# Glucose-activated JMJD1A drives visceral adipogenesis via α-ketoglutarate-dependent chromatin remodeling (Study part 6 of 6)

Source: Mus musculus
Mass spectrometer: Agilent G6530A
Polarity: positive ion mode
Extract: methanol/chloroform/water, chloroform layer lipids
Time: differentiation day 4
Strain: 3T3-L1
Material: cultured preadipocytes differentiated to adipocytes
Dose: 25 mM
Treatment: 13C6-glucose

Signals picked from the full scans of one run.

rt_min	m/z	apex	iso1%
15.95	887.782	3.7e2	-
15.95	891.792	3.6e2	-
15.96	185.118	4.7e2	-
15.96	128.107	4.5e2	-
15.96	401.290	4.3e2	-
15.96	101.074	2.7e2	-
15.99	280.161	4.3e2	-
16.00	133.089	2.9e2	-
16.01	841.809	5.3e2	86
16.02	843.681	4.3e2	-
16.02	107.071	3.0e2	-
16.03	252.186	7.2e2	-
16.03	207.158	4.0e2	-
16.03	347.241	3.2e2	-
16.03	910.782	3.1e2	76
16.04	549.489	6.0e2	-
16.04	150.028	5.3e2	-
16.04	551.501	4.0e2	-
16.04	901.781	2.8e2	-
16.05	116.108	6.9e2	-
16.05	255.228	3.3e2	-
16.05	910.793	2.8e2	83
16.06	296.242	8.2e2	-
16.07	904.814	4.9e2	-
16.07	183.085	3.7e2	-
16.07	219.176	2.8e2	-
16.09	241.178	3.1e2	-
16.10	867.817	3.8e2	59
16.11	366.372	8.4e2	-
16.11	237.183	3.6e2	-
16.11	893.814	3.2e2	-
16.12	890.812	7.2e2	78
16.12	125.072	3.1e2	-
16.12	496.545	3.1e2	-
16.12	577.513	3.0e2	52
16.12	281.211	2.9e2	-
16.13	904.804	7.8e2	-
16.13	869.702	5.0e2	55
16.13	906.810	4.3e2	-
16.13	241.173	4.0e2	-
16.13	419.317	2.9e2	-
16.14	101.109	4.1e2	-
16.15	111.090	4.4e2	-
16.15	101.068	3.4e2	-
16.17	130.157	8.9e2	-
16.17	887.799	4.2e2	-
16.17	241.213	3.0e2	-
16.17	347.244	2.8e2	-
16.18	905.808	6.3e2	-
16.18	203.123	3.4e2	-
16.20	907.813	4.1e2	-
16.21	817.774	5.5e2	-
16.21	819.777	4.3e2	-
16.21	821.765	2.9e2	-
16.22	886.798	4.7e2	64
16.22	284.295	4.5e2	-
16.22	419.315	3.2e2	-
16.23	882.811	8.0e2	-
16.23	816.772	5.6e2	-
16.23	115.077	4.0e2	-
16.23	448.287	3.7e2	-
16.23	111.086	3.3e2	-
16.23	155.108	3.0e2	-
16.24	883.810	7.7e2	64
16.24	818.774	4.8e2	-
16.24	948.800	4.0e2	86
16.24	860.786	4.0e2	-
16.25	172.146	7.2e2	-
16.25	252.190	5.6e2	-
16.25	239.153	3.2e2	-
16.26	331.216	3.2e2	-
16.27	297.243	3.7e2	-
16.28	269.215	5.0e2	-
16.28	101.106	4.6e2	-
16.28	183.090	4.1e2	-
16.28	420.233	3.7e2	41
16.28	472.434	3.6e2	-
16.30	147.065	3.1e2	-
16.30	406.217	3.1e2	-
16.31	235.168	3.5e2	-
16.31	886.786	3.4e2	-
16.31	297.248	2.8e2	-
16.32	367.373	3.2e2	-
16.32	281.213	3.1e2	-
16.32	205.144	2.9e2	-
16.33	509.490	7.6e2	35
16.34	780.740	9.3e2	60
16.34	101.108	4.8e2	-
16.35	820.739	4.4e2	49
16.35	284.292	3.8e2	-
16.35	139.116	2.8e2	-
16.36	365.358	5.6e2	-
16.36	415.304	2.8e2	-
16.37	401.290	3.8e2	-
16.37	507.478	3.3e2	-
16.38	269.217	4.9e2	-
16.38	207.159	4.9e2	-
16.38	219.175	3.6e2	-
16.39	252.186	9.0e2	-
16.39	226.197	2.9e2	-
16.41	436.340	9.8e2	-
16.41	507.473	4.3e2	41
16.41	202.144	3.5e2	-
16.41	127.112	2.7e2	-
16.42	241.173	3.8e2	-
16.42	873.823	3.6e2	-
16.43	869.805	8.4e2	62
16.43	280.160	4.0e2	-
16.43	282.278	3.5e2	-
16.44	403.232	8.9e2	-
16.44	172.148	8.2e2	-
16.44	950.815	5.1e2	60
16.44	406.218	4.3e2	-
16.44	873.807	4.0e2	-
16.44	281.209	3.6e2	-
16.45	129.101	9.4e2	-
16.45	155.073	3.7e2	-
16.45	237.183	3.1e2	-
16.45	241.213	3.1e2	-
16.45	249.203	2.9e2	-
16.46	111.091	5.8e2	-
16.47	102.127	4.5e2	-
16.48	111.117	3.5e2	-
16.48	127.148	2.8e2	-
16.49	414.302	7.5e2	-
16.49	284.295	5.3e2	-
16.49	893.809	4.0e2	-
16.49	168.035	2.7e2	-
16.51	891.809	8.6e2	-
16.51	150.025	5.0e2	-
16.51	185.114	4.0e2	-
16.51	255.232	3.6e2	-
16.52	880.783	7.2e2	-
16.52	147.113	3.4e2	-
16.52	130.087	2.8e2	-
16.53	831.789	1.1e3	-
16.54	551.500	5.5e2	53
16.54	139.117	2.8e2	-
16.55	866.810	9.6e2	-
16.55	835.799	8.5e2	-
16.56	365.361	4.5e2	-
16.56	127.083	3.5e2	-
16.56	203.123	3.0e2	-
16.56	419.314	2.8e2	-
16.57	269.216	4.6e2	-
16.58	372.257	4.5e2	-
16.58	114.092	4.2e2	-
16.58	202.148	4.0e2	-
16.58	129.053	2.9e2	-
16.58	369.352	2.8e2	-
16.59	202.144	4.4e2	-
16.59	248.164	4.4e2	-
16.59	241.177	4.0e2	-
16.60	863.810	8.2e2	-
16.60	426.367	4.1e2	-
16.60	871.712	3.9e2	49
16.60	253.211	2.9e2	-
16.60	404.235	2.8e2	-
16.63	837.775	2.9e2	-
16.64	906.814	9.3e2	-
16.64	893.829	4.3e2	-
16.64	867.826	3.4e2	-
16.66	864.806	1.1e3	-
16.67	892.821	6.4e2	-
16.67	794.750	4.8e2	65
16.67	255.228	3.6e2	-
16.68	523.502	3.2e2	-
16.69	252.188	8.6e2	-
16.70	127.113	2.9e2	-
16.70	144.104	2.9e2	-
16.72	822.754	4.8e2	72
16.72	237.180	3.4e2	-
16.73	185.117	3.6e2	-
16.74	885.825	1.0e3	45
16.74	420.233	3.7e2	-
16.75	130.160	1.2e3	-
16.75	887.838	5.4e2	-
16.75	311.311	3.3e2	-
16.75	283.263	2.9e2	-
16.75	189.127	2.8e2	-
16.76	918.842	3.8e2	-
16.76	854.053	3.1e2	-
16.76	836.763	3.1e2	54
16.77	269.216	4.5e2	-
16.77	282.279	2.8e2	-
16.78	909.826	2.9e2	-
16.79	280.160	5.1e2	-
16.79	820.761	4.8e2	-
16.79	435.320	3.2e2	-
16.79	107.073	3.0e2	-
16.79	951.817	2.9e2	-
16.79	862.786	2.8e2	-
16.79	919.852	2.7e2	-
16.82	907.825	9.0e2	54
16.82	129.102	8.8e2	-
16.82	188.129	6.3e2	-
16.82	109.100	3.6e2	-
16.82	448.288	3.6e2	-
16.83	116.106	9.3e2	-
16.83	950.816	3.2e2	-
